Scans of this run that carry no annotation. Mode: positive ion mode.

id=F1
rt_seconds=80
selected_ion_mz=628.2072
|No.|mass/charge|Relative intensity|
|---|---|---|
|1|324.136|1000|
|2|175.087|704|
|3|307.112|683|
|4|191.083|382|
|5|106.065|356|
|6|189.071|319|
|7|174.059|278|
|8|292.105|270|
|9|128.054|264|
|10|308.111|251|
|11|151.088|249|
|12|147.094|204|
|13|274.092|191|
|14|209.090|175|
|15|202.058|170|
|16|325.136|170|
|17|138.054|152|
|18|134.064|147|
//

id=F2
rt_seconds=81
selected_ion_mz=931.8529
|No.|mass/charge|Relative intensity|
|---|---|---|
|1|324.138|1000|
|2|307.111|632|
|3|316.102|586|
|4|174.058|394|
|5|417.201|363|
|6|204.087|361|
|7|274.092|344|
|8|506.246|315|
|9|537.191|293|
|10|106.066|228|
|11|126.054|199|
|12|368.125|182|
|13|334.115|164|
|14|326.144|162|
|15|256.085|153|
|16|325.143|151|
|17|507.247|151|
|18|205.096|149|
//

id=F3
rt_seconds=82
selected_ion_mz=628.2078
|No.|mass/charge|Relative intensity|
|---|---|---|
|1|324.138|1000|
|2|307.113|607|
|3|160.041|401|
|4|279.118|320|
|5|191.087|284|
|6|106.061|281|
|7|175.088|247|
|8|308.116|247|
|9|174.058|242|
|10|261.111|221|
|11|274.089|203|
|12|151.088|190|
|13|368.127|169|
|14|189.071|167|
|15|148.076|156|
|16|325.140|156|
|17|147.093|143|
|18|172.046|130|
//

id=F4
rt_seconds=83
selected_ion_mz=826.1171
|No.|mass/charge|Relative intensity|
|---|---|---|
|1|622.028|1000|
|2|188.071|531|
|3|623.029|205|
|4|205.098|135|
|5|189.075|88|
|6|146.062|58|
|7|244.090|55|
|8|138.057|38|
|9|229.156|33|
|10|622.143|31|
|11|324.132|30|
|12|144.080|29|
|13|274.092|27|
|14|540.005|26|
|15|307.115|25|
|16|204.090|24|
|17|304.039|22|
|18|621.770|22|
//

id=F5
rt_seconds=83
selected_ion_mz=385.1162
|No.|mass/charge|Relative intensity|
|---|---|---|
|1|190.062|1000|
|2|147.055|604|
|3|112.049|561|
|4|95.023|217|
|5|96.042|202|
|6|225.055|165|
|7|173.069|157|
|8|148.057|140|
|9|261.097|130|
|10|161.046|127|
|11|160.046|122|
|12|191.062|120|
|13|212.094|107|
|14|132.083|105|
|15|132.104|105|
|16|226.061|102|
|17|188.075|97|
|18|91.049|95|
//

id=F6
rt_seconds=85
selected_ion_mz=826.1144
|No.|mass/charge|Relative intensity|
|---|---|---|
|1|622.026|1000|
|2|188.070|386|
|3|623.033|167|
|4|205.100|140|
|5|186.078|81|
|6|204.082|75|
|7|539.999|61|
|8|624.032|49|
|9|189.074|46|
|10|146.059|44|
|11|621.910|39|
|12|190.072|34|
|13|138.056|31|
|14|188.033|31|
|15|274.944|30|
|16|366.147|28|
|17|477.982|27|
|18|622.883|26|
//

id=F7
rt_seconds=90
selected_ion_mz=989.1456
|No.|mass/charge|Relative intensity|
|---|---|---|
|1|324.137|1000|
|2|307.111|428|
|3|368.127|219|
|4|175.087|144|
|5|325.139|130|
|6|174.059|125|
|7|160.041|107|
|8|279.118|102|
|9|191.086|95|
|10|106.065|89|
|11|189.069|85|
|12|151.087|78|
|13|308.116|68|
|14|289.099|45|
|15|326.137|44|
|16|147.093|42|
|17|130.069|41|
|18|369.125|39|
//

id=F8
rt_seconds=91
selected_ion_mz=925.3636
|No.|mass/charge|Relative intensity|
|---|---|---|
|1|324.137|1000|
|2|534.277|468|
|3|307.112|433|
|4|274.094|368|
|5|204.087|283|
|6|186.076|236|
|7|535.277|208|
|8|368.127|195|
|9|292.104|187|
|10|261.104|170|
|11|325.143|165|
|12|106.066|158|
|13|174.059|158|
|14|217.120|149|
|15|528.300|141|
|16|366.141|138|
|17|175.087|135|
|18|326.135|133|
//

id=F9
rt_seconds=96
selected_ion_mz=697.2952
|No.|mass/charge|Relative intensity|
|---|---|---|
|1|274.093|1000|
|2|292.102|359|
|3|167.033|286|
|4|197.043|277|
|5|204.086|273|
|6|247.112|264|
|7|256.086|188|
|8|196.061|186|
|9|449.206|172|
|10|179.033|160|
|11|138.057|153|
|12|446.260|151|
|13|121.028|150|
|14|316.137|149|
|15|126.055|137|
|16|428.248|137|
|17|172.060|123|
|18|275.095|123|
//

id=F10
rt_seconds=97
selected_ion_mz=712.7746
|No.|mass/charge|Relative intensity|
|---|---|---|
|1|274.092|1000|
|2|316.102|801|
|3|179.034|570|
|4|204.088|557|
|5|197.045|401|
|6|334.112|353|
|7|186.077|325|
|8|167.034|313|
|9|292.102|273|
|10|219.133|266|
|11|256.080|248|
|12|435.208|226|
|13|399.184|181|
|14|196.061|175|
|15|138.057|169|
|16|151.039|162|
|17|201.122|161|
|18|126.054|161|
//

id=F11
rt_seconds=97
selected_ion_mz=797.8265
|No.|mass/charge|Relative intensity|
|---|---|---|
|1|274.091|1000|
|2|316.103|477|
|3|605.313|441|
|4|179.034|345|
|5|167.033|273|
|6|292.103|266|
|7|204.087|249|
|8|197.045|210|
|9|516.266|192|
|10|334.113|178|
|11|215.055|176|
|12|186.075|173|
|13|256.083|159|
|14|275.097|157|
|15|498.254|151|
|16|182.044|142|
|17|399.187|136|
|18|317.105|134|
//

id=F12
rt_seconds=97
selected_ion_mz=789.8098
|No.|mass/charge|Relative intensity|
|---|---|---|
|1|274.092|1000|
|2|344.181|856|
|3|631.291|337|
|4|167.035|272|
|5|204.087|271|
|6|197.045|208|
|7|275.095|193|
|8|121.028|177|
|9|256.080|161|
|10|215.054|151|
|11|186.077|147|
|12|138.055|146|
|13|232.082|142|
|14|292.102|142|
|15|227.104|141|
|16|168.068|140|
|17|431.211|134|
|18|179.034|130|
//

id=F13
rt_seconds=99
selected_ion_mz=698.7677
|No.|mass/charge|Relative intensity|
|---|---|---|
|1|274.092|1000|
|2|197.043|418|
|3|292.103|335|
|4|204.086|331|
|5|167.034|282|
|6|186.076|215|
|7|121.028|186|
|8|179.034|178|
|9|247.110|171|
|10|196.062|164|
|11|428.250|160|
|12|316.130|157|
|13|151.039|140|
|14|168.064|140|
|15|449.203|138|
|16|138.055|137|
|17|172.057|136|
|18|203.102|131|
//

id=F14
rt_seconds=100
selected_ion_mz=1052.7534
|No.|mass/charge|Relative intensity|
|---|---|---|
|1|274.092|1000|
|2|204.087|559|
|3|292.104|405|
|4|186.077|235|
|5|495.182|148|
|6|275.096|143|
|7|167.035|138|
|8|256.082|130|
|9|197.046|115|
|10|126.055|107|
|11|215.056|101|
|12|121.029|95|
|13|138.055|94|
|14|179.037|89|
|15|168.066|88|
|16|366.140|82|
|17|293.102|75|
|18|657.234|75|
//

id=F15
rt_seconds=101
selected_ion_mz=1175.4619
|No.|mass/charge|Relative intensity|
|---|---|---|
|1|274.091|1000|
|2|204.087|958|
|3|324.136|701|
|4|292.104|487|
|5|307.110|472|
|6|368.129|401|
|7|186.077|365|
|8|366.138|287|
|9|495.185|265|
|10|126.055|250|
|11|167.033|228|
|12|657.229|181|
|13|325.139|172|
|14|138.054|169|
|15|160.042|155|
|16|179.036|134|
|17|948.320|130|
|18|174.056|128|
//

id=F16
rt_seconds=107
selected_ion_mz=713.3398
|No.|mass/charge|Relative intensity|
|---|---|---|
|1|274.092|1000|
|2|656.360|442|
|3|204.087|347|
|4|197.045|260|
|5|167.035|244|
|6|186.077|226|
|7|211.145|225|
|8|126.055|220|
|9|121.028|207|
|10|214.072|194|
|11|308.197|194|
|12|292.104|188|
|13|144.065|182|
|14|657.363|172|
|15|183.150|157|
|16|138.055|152|
|17|215.055|148|
|18|168.065|144|
//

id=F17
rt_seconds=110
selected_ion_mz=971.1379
|No.|mass/charge|Relative intensity|
|---|---|---|
|1|622.029|1000|
|2|106.065|290|
|3|350.116|281|
|4|192.048|205|
|5|160.044|174|
|6|174.055|156|
|7|623.030|137|
|8|351.120|53|
|9|333.090|34|
|10|274.091|33|
|11|211.072|33|
|12|191.083|32|
|13|305.093|28|
|14|164.055|26|
|15|352.115|23|
|16|193.053|22|
//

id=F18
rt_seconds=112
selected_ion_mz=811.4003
|No.|mass/charge|Relative intensity|
|---|---|---|
|1|274.092|1000|
|2|204.087|466|
|3|292.103|291|
|4|186.077|278|
|5|167.035|245|
|6|126.055|235|
|7|751.434|222|
|8|215.140|219|
|9|197.045|174|
|10|138.055|151|
|11|144.065|147|
|12|275.095|142|
|13|256.083|117|
|14|752.436|107|
|15|650.384|100|
|16|168.066|95|
|17|179.035|94|
|18|214.071|87|
//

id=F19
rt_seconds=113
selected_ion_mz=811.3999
|No.|mass/charge|Relative intensity|
|---|---|---|
|1|274.092|1000|
|2|204.087|469|
|3|186.076|386|
|4|292.103|330|
|5|751.434|271|
|6|215.139|270|
|7|126.055|269|
|8|167.034|263|
|9|197.045|205|
|10|256.081|196|
|11|275.094|168|
|12|138.055|159|
|13|144.066|156|
|14|211.145|130|
|15|121.027|127|
|16|214.070|123|
|17|366.141|106|
|18|183.149|106|
//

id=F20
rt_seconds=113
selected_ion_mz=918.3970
|No.|mass/charge|Relative intensity|
|---|---|---|
|1|274.092|1000|
|2|545.293|377|
|3|292.103|332|
|4|204.087|217|
|5|888.467|194|
|6|167.035|190|
|7|179.035|105|
|8|197.046|105|
|9|889.462|95|
|10|655.367|94|
|11|275.097|94|
|12|546.292|81|
|13|186.077|74|
|14|231.102|68|
|15|232.085|65|
|16|196.059|64|
|17|256.082|60|
|18|294.180|59|
//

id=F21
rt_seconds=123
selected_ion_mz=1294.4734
|No.|mass/charge|Relative intensity|
|---|---|---|
|1|350.117|1000|
|2|160.043|622|
|3|462.265|452|
|4|480.277|280|
|5|498.289|258|
|6|351.118|230|
|7|463.270|142|
|8|499.290|140|
|9|865.403|120|
|10|847.398|91|
|11|481.276|82|
|12|191.083|82|
|13|352.118|69|
|14|516.301|65|
|15|866.405|64|
|16|480.200|53|
|17|464.267|51|
|18|482.282|50|
//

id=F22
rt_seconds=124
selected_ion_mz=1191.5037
|No.|mass/charge|Relative intensity|
|---|---|---|
|1|462.267|1000|
|2|480.277|723|
|3|498.287|593|
|4|463.270|281|
|5|499.290|219|
|6|481.280|192|
|7|516.297|143|
|8|1031.588|140|
|9|1013.579|113|
|10|337.252|112|
|11|464.266|87|
|12|1032.590|71|
|13|1111.547|70|
|14|1014.580|67|
|15|1112.547|54|
|16|482.277|48|
|17|500.289|44|
|18|1033.591|42|
//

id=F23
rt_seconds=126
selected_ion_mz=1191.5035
|No.|mass/charge|Relative intensity|
|---|---|---|
|1|480.277|1000|
|2|462.265|823|
|3|498.287|672|
|4|463.269|307|
|5|481.279|292|
|6|499.290|191|
|7|516.298|162|
|8|337.253|152|
|9|1013.573|140|
|10|1031.589|106|
|11|482.278|102|
|12|464.267|91|
|13|1032.590|84|
|14|1014.584|70|
|15|1111.542|68|
|16|1112.548|67|
|17|338.255|66|
|18|1015.575|54|
//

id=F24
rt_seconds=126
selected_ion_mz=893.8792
|No.|mass/charge|Relative intensity|
|---|---|---|
|1|480.276|1000|
|2|462.264|829|
|3|476.244|398|
|4|337.257|380|
|5|463.271|308|
|6|209.134|240|
|7|481.283|240|
|8|351.230|233|
|9|512.261|193|
|10|126.021|182|
|11|494.253|176|
|12|498.291|176|
|13|333.219|163|
|14|464.273|145|
|15|376.225|123|
|16|433.237|121|
|17|673.237|112|
|18|482.269|110|
//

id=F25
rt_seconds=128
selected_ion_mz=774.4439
|No.|mass/charge|Relative intensity|
|---|---|---|
|1|480.277|1000|
|2|462.266|482|
|3|126.022|458|
|4|481.280|272|
|5|337.252|203|
|6|355.263|160|
|7|463.269|135|
|8|498.286|114|
|9|482.278|85|
|10|338.256|65|
|11|319.241|60|
|12|208.063|49|
|13|159.117|46|
|14|464.267|45|
|15|161.133|44|
|16|450.265|41|
|17|356.265|38|
|18|499.289|35|
//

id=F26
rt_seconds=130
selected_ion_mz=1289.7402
|No.|mass/charge|Relative intensity|
|---|---|---|
|1|480.277|1000|
|2|481.279|318|
|3|462.267|282|
|4|498.287|277|
|5|1031.587|195|
|6|126.022|134|
|7|1032.591|120|
|8|482.279|115|
|9|499.290|90|
|10|463.271|86|
|11|516.296|77|
|12|1033.589|70|
|13|355.264|40|
|14|337.251|38|
|15|500.290|35|
|16|464.267|32|
|17|517.301|31|
|18|483.280|28|
//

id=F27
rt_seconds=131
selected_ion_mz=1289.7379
|No.|mass/charge|Relative intensity|
|---|---|---|
|1|496.270|1000|
|2|480.274|844|
|3|462.267|480|
|4|478.257|475|
|5|498.279|453|
|6|482.283|347|
|7|497.275|286|
|8|1031.571|242|
|9|126.022|217|
|10|514.280|203|
|11|464.262|200|
|12|481.279|200|
|13|499.282|197|
|14|331.186|189|
|15|536.258|189|
|16|516.291|175|
|17|479.269|169|
|18|160.044|164|
//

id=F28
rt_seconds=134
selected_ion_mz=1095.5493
|No.|mass/charge|Relative intensity|
|---|---|---|
|1|462.266|1000|
|2|480.277|508|
|3|498.287|368|
|4|463.268|287|
|5|337.252|157|
|6|516.298|152|
|7|481.279|119|
|8|499.292|116|
|9|464.273|112|
|10|482.279|56|
|11|1015.594|52|
|12|338.257|51|
|13|517.297|47|
|14|997.584|43|
|15|159.116|32|
|16|500.294|32|
|17|319.241|31|
|18|465.279|27|
//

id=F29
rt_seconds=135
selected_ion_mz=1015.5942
|No.|mass/charge|Relative intensity|
|---|---|---|
|1|462.267|1000|
|2|480.276|373|
|3|463.269|313|
|4|337.252|245|
|5|498.287|238|
|6|481.279|136|
|7|464.271|133|
|8|499.291|92|
|9|338.253|84|
|10|516.294|78|
|11|517.302|54|
|12|482.278|51|
|13|500.289|40|
|14|478.259|35|
|15|126.020|32|
|16|319.242|32|
|17|483.277|24|
|18|209.131|23|
//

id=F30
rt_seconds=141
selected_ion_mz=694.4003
|No.|mass/charge|Relative intensity|
|---|---|---|
|1|215.139|1000|
|2|248.142|190|
|3|226.120|163|
|4|316.168|161|
|5|157.098|156|
|6|274.146|148|
|7|315.140|146|
|8|302.171|140|
|9|216.146|137|
|10|299.138|137|
|11|120.079|135|
|12|599.343|133|
|13|276.137|131|
|14|331.188|123|
|15|389.219|121|
|16|333.206|120|
|17|557.322|116|
|18|86.096|114|
//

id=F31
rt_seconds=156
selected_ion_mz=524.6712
|No.|mass/charge|Relative intensity|
|---|---|---|
|1|160.044|1000|
|2|106.065|500|
|3|333.091|395|
|4|114.037|373|
|5|259.072|322|
|6|173.071|192|
|7|201.066|168|
|8|213.068|143|
|9|163.086|124|
|10|191.083|117|
|11|334.090|109|
|12|165.090|84|
|13|287.083|79|
|14|208.109|77|
|15|260.075|70|
|16|241.062|68|
|17|279.113|65|
|18|217.064|65|
//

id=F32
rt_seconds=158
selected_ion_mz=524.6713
|No.|mass/charge|Relative intensity|
|---|---|---|
|1|160.043|1000|
|2|333.091|506|
|3|114.037|480|
|4|106.064|312|
|5|259.072|285|
|6|201.067|268|
|7|163.086|160|
|8|334.093|149|
|9|213.065|149|
|10|191.081|146|
|11|115.039|143|
|12|173.072|122|
|13|208.107|113|
|14|217.063|107|
|15|146.061|96|
|16|248.103|95|
|17|413.307|93|
|18|174.055|84|
//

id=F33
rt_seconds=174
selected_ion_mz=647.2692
|No.|mass/charge|Relative intensity|
|---|---|---|
|1|299.140|1000|
|2|647.272|241|
|3|300.144|220|
|4|443.181|170|
|5|441.164|133|
|6|413.166|125|
|7|327.134|122|
|8|255.112|120|
|9|301.118|115|
|10|190.086|90|
|11|205.099|66|
|12|442.168|65|
|13|188.069|57|
|14|172.078|57|
|15|444.179|55|
|16|115.038|54|
|17|515.216|54|
|18|271.105|51|
//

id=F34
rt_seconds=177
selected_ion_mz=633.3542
|No.|mass/charge|Relative intensity|
|---|---|---|
|1|633.356|1000|
|2|145.104|298|
|3|131.084|227|
|4|130.049|219|
|5|122.025|214|
|6|121.101|190|
|7|225.159|152|
|8|149.096|143|
|9|349.007|139|
|10|470.319|132|
|11|161.135|130|
|12|504.312|130|
|13|139.113|117|
|14|156.076|113|
|15|183.117|113|
|16|327.198|108|
|17|158.110|106|
|18|253.199|104|
//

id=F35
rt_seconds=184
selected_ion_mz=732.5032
|No.|mass/charge|Relative intensity|
|---|---|---|
|1|318.301|1000|
|2|319.303|290|
|3|300.290|287|
|4|282.279|217|
|5|301.291|51|
|6|270.279|34|
|7|283.280|32|
|8|254.285|25|
|9|252.267|22|
|10|320.308|21|
//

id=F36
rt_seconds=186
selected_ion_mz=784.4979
|No.|mass/charge|Relative intensity|
|---|---|---|
|1|370.296|1000|
|2|371.298|310|
|3|184.073|149|
|4|437.198|88|
|5|311.224|86|
|6|372.303|64|
|7|85.027|55|
|8|209.192|52|
|9|312.224|36|
|10|191.179|32|
|11|438.195|30|
|12|287.146|25|
|13|288.166|24|
|14|109.096|20|
//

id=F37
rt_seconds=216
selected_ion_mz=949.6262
|No.|mass/charge|Relative intensity|
|---|---|---|
|1|496.340|1000|
|2|518.320|685|
|3|459.247|466|
|4|184.074|407|
|5|519.319|387|
|6|104.106|328|
|7|497.338|208|
|8|460.249|194|
|9|479.335|73|
|10|211.130|62|
|11|190.954|56|
|12|413.232|53|
|13|520.331|53|
|14|147.094|52|
|15|314.285|50|
|16|374.305|50|
|17|105.109|48|
|18|497.452|48|
//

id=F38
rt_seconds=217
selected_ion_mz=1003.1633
|No.|mass/charge|Relative intensity|
|---|---|---|
|1|496.338|1000|
|2|518.321|700|
|3|104.107|307|
|4|497.342|268|
|5|184.074|267|
|6|459.247|224|
|7|519.324|180|
|8|991.670|128|
|9|992.677|69|
|10|508.341|58|
|11|478.329|54|
|12|460.251|50|
|13|498.345|48|
|14|520.325|31|
|15|993.679|28|
|16|510.354|24|
|17|599.435|22|
|18|185.079|22|
//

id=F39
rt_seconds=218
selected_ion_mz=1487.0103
|No.|mass/charge|Relative intensity|
|---|---|---|
|1|496.340|1000|
|2|991.670|406|
|3|497.343|247|
|4|992.675|232|
|5|104.107|106|
|6|184.074|93|
|7|993.676|77|
|8|498.344|53|
|9|478.329|38|
|10|599.437|33|
|11|510.355|21|
//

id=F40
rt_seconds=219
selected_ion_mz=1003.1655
|No.|mass/charge|Relative intensity|
|---|---|---|
|1|496.339|1000|
|2|518.322|684|
|3|184.074|394|
|4|104.106|388|
|5|497.342|290|
|6|459.248|277|
|7|519.323|209|
|8|991.670|132|
|9|460.252|81|
|10|992.677|72|
|11|498.348|62|
|12|478.330|52|
|13|520.327|46|
|14|510.358|43|
|15|993.668|38|
|16|508.341|34|
|17|599.436|29|
|18|105.111|26|
//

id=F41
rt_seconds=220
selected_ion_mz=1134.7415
|No.|mass/charge|Relative intensity|
|---|---|---|
|1|496.339|1000|
|2|184.073|359|
|3|497.342|321|
|4|104.106|118|
|5|498.345|62|
|6|518.320|52|
|7|478.332|39|
|8|479.332|24|
|9|519.323|23|
//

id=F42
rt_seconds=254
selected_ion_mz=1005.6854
|No.|mass/charge|Relative intensity|
|---|---|---|
|1|184.074|1000|
|2|524.369|474|
|3|525.372|123|
|4|526.292|82|
|5|526.369|50|
|6|341.313|41|
|7|185.077|39|
|8|464.326|38|
|9|546.349|32|
|10|527.387|29|
|11|342.310|26|
|12|482.318|25|
|13|504.303|25|
|14|104.107|22|
|15|461.278|22|
|16|487.282|22|
|17|550.126|21|
|18|275.180|20|
//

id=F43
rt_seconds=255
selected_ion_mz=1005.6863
|No.|mass/charge|Relative intensity|
|---|---|---|
|1|524.369|1000|
|2|184.074|862|
|3|525.375|146|
|4|104.106|143|
|5|526.374|97|
|6|341.305|85|
|7|526.287|81|
|8|482.320|71|
|9|185.079|61|
|10|548.366|55|
|11|465.229|53|
|12|333.208|51|
|13|522.346|51|
|14|546.342|49|
|15|307.117|48|
|16|645.318|48|
|17|497.355|47|
|18|506.364|46|
//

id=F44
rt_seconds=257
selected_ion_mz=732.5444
|No.|mass/charge|Relative intensity|
|---|---|---|
|1|184.075|1000|
|2|197.079|175|
|3|198.091|132|
|4|488.290|120|
|5|123.116|96|
|6|335.138|91|
|7|188.078|86|
|8|527.289|86|
|9|133.083|84|
|10|172.036|82|
|11|125.001|79|
|12|378.237|79|
|13|599.329|79|
|14|208.106|77|
|15|264.091|77|
|16|299.181|77|
|17|324.143|77|
|18|369.275|77|
//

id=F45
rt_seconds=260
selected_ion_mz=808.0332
|No.|mass/charge|Relative intensity|
|---|---|---|
|1|487.278|1000|
|2|546.352|910|
|3|104.106|605|
|4|488.283|330|
|5|547.357|323|
|6|184.074|209|
|7|146.984|119|
|8|341.302|97|
|9|543.342|90|
|10|806.032|67|
|11|164.997|63|
|12|198.088|55|
|13|524.371|55|
|14|487.187|53|
|15|489.285|53|
|16|105.108|51|
|17|548.352|50|
|18|550.392|46|
//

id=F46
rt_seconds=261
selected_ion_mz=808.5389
|No.|mass/charge|Relative intensity|
|---|---|---|
|1|487.279|1000|
|2|546.351|844|
|3|104.107|521|
|4|547.357|329|
|5|488.281|186|
|6|184.075|184|
|7|548.366|121|
|8|146.982|90|
|9|805.540|75|
|10|342.313|65|
|11|489.282|64|
|12|487.181|59|
|13|341.244|55|
|14|506.361|48|
|15|341.308|47|
|16|543.342|44|
|17|806.522|44|
|18|240.095|43|
//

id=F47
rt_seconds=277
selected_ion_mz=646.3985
|No.|mass/charge|Relative intensity|
|---|---|---|
|1|469.364|1000|
|2|470.368|367|
|3|199.022|129|
|4|471.370|87|
|5|646.396|68|
|6|181.011|41|
|7|166.094|38|
|8|468.356|36|
|9|165.091|32|
|10|627.388|23|
//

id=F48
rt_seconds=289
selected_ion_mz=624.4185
|No.|mass/charge|Relative intensity|
|---|---|---|
|1|622.028|1000|
|2|165.092|259|
|3|540.006|146|
|4|558.016|65|
|5|475.994|49|
|6|477.990|46|
|7|393.973|37|
|8|455.987|36|
|9|415.972|30|
|10|541.008|30|
|11|331.956|29|
|12|413.977|27|
|13|166.094|21|
//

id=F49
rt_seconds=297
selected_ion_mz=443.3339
|No.|mass/charge|Relative intensity|
|---|---|---|
|1|443.335|1000|
|2|165.092|129|
|3|261.130|51|
|4|109.971|37|
|5|204.090|34|
|6|176.992|33|
|7|313.271|33|
|8|395.371|30|
|9|400.491|29|
|10|187.007|28|
|11|170.028|27|
|12|334.967|26|
|13|240.143|25|
|14|281.227|25|
|15|289.265|25|
|16|298.820|25|
|17|441.212|25|
|18|109.101|24|
//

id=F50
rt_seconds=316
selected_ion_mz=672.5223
|No.|mass/charge|Relative intensity|
|---|---|---|
|1|184.074|1000|
|2|89.059|190|
|3|357.205|107|
|4|87.047|105|
|5|356.138|103|
|6|309.215|94|
|7|329.287|89|
|8|124.998|83|
|9|177.117|83|
|10|98.062|78|
|11|362.233|78|
|12|310.251|76|
|13|356.217|76|
|14|431.074|76|
|15|133.087|74|
|16|162.904|74|
|17|201.040|74|
|18|327.180|74|
//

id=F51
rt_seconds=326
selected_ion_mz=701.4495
|No.|mass/charge|Relative intensity|
|---|---|---|
|1|184.073|1000|
|2|373.210|331|
|3|374.218|178|
|4|185.075|65|
|5|86.080|57|
|6|147.121|57|
|7|125.000|55|
|8|280.153|50|
|9|152.114|46|
|10|494.760|45|
|11|81.070|43|
|12|104.109|43|
|13|364.268|43|
|14|167.988|42|
|15|168.068|41|
|16|339.297|41|
|17|368.189|41|
|18|387.178|41|
//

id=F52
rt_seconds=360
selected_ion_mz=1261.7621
|No.|mass/charge|Relative intensity|
|---|---|---|
|1|366.139|1000|
|2|204.087|708|
|3|186.077|301|
|4|367.144|228|
|5|205.092|92|
|6|144.066|88|
|7|138.054|56|
|8|573.521|43|
|9|572.522|38|
|10|126.056|36|
|11|187.081|34|
|12|554.509|34|
|13|368.142|31|
|14|168.066|21|
//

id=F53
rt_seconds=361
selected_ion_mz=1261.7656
|No.|mass/charge|Relative intensity|
|---|---|---|
|1|366.139|1000|
|2|204.088|798|
|3|186.077|488|
|4|367.142|176|
|5|205.089|90|
|6|572.522|82|
|7|138.057|64|
|8|168.065|62|
|9|554.516|59|
|10|144.065|57|
|11|126.052|48|
|12|368.143|34|
|13|187.082|29|
|14|528.195|23|
|15|573.518|23|
|16|222.098|22|
|17|145.071|20|
//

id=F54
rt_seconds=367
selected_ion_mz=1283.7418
|No.|mass/charge|Relative intensity|
|---|---|---|
|1|1283.751|1000|
|2|204.084|129|
|3|780.544|124|
|4|1087.706|89|
|5|765.810|84|
|6|433.239|79|
|7|453.181|79|
|8|186.075|76|
|9|144.063|71|
|10|367.143|63|
//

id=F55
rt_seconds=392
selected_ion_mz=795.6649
|No.|mass/charge|Relative intensity|
|---|---|---|
|1|409.328|1000|
|2|184.073|255|
|3|410.328|224|
|4|409.238|51|
|5|793.546|39|
|6|614.518|36|
|7|140.117|34|
|8|255.216|34|
|9|611.513|30|
|10|146.961|29|
|11|185.084|28|
|12|409.400|28|
|13|89.057|28|
|14|107.965|28|
|15|284.244|28|
|16|614.577|28|
|17|146.979|27|
|18|385.163|27|
//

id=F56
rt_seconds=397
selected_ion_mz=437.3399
|No.|mass/charge|Relative intensity|
|---|---|---|
|1|437.337|1000|
|2|153.056|133|
|3|183.988|62|
|4|243.211|62|
|5|435.315|60|
|6|168.794|53|
|7|346.795|48|
//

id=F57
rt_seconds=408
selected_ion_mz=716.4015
|No.|mass/charge|Relative intensity|
|---|---|---|
|1|119.085|1000|
|2|303.181|140|
|3|184.072|130|
|4|120.089|111|
|5|157.103|105|
|6|133.064|103|
|7|285.169|81|
|8|111.042|76|
|9|304.184|75|
|10|700.380|67|
|11|271.138|63|
|12|699.382|61|
|13|199.112|58|
|14|237.099|58|
|15|241.127|58|
|16|185.105|57|
|17|189.063|56|
|18|303.138|55|
//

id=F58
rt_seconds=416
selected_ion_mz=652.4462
|No.|mass/charge|Relative intensity|
|---|---|---|
|1|218.155|1000|
|2|435.300|705|
|3|436.305|241|
|4|219.156|212|
|5|437.305|189|
|6|435.241|83|
|7|189.120|68|
|8|264.267|64|
|9|253.257|61|
|10|339.274|61|
|11|435.414|61|
|12|283.278|59|
|13|375.041|59|
|14|649.444|59|
|15|176.111|57|
|16|252.263|57|
|17|477.475|56|
|18|174.095|54|
//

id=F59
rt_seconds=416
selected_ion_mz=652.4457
|No.|mass/charge|Relative intensity|
|---|---|---|
|1|435.301|1000|
|2|218.156|784|
|3|436.303|274|
|4|219.159|216|
|5|282.284|102|
|6|437.306|90|
|7|438.294|54|
|8|638.603|47|
|9|109.098|46|
|10|133.056|46|
|11|252.266|45|
|12|432.142|45|
|13|253.266|44|
|14|178.122|43|
|15|190.127|42|
|16|525.385|42|
|17|211.067|39|
|18|129.073|38|
//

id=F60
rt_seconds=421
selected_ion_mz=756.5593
|No.|mass/charge|Relative intensity|
|---|---|---|
|1|184.075|1000|
|2|756.558|627|
|3|185.079|55|
|4|124.998|41|
//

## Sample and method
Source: Mus musculus
Acquired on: impact
Run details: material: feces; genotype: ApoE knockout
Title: ApoE-Knockout Mice Hypoxia Antibiotics
Keywords: Fecal, Mouse, Hypoxia
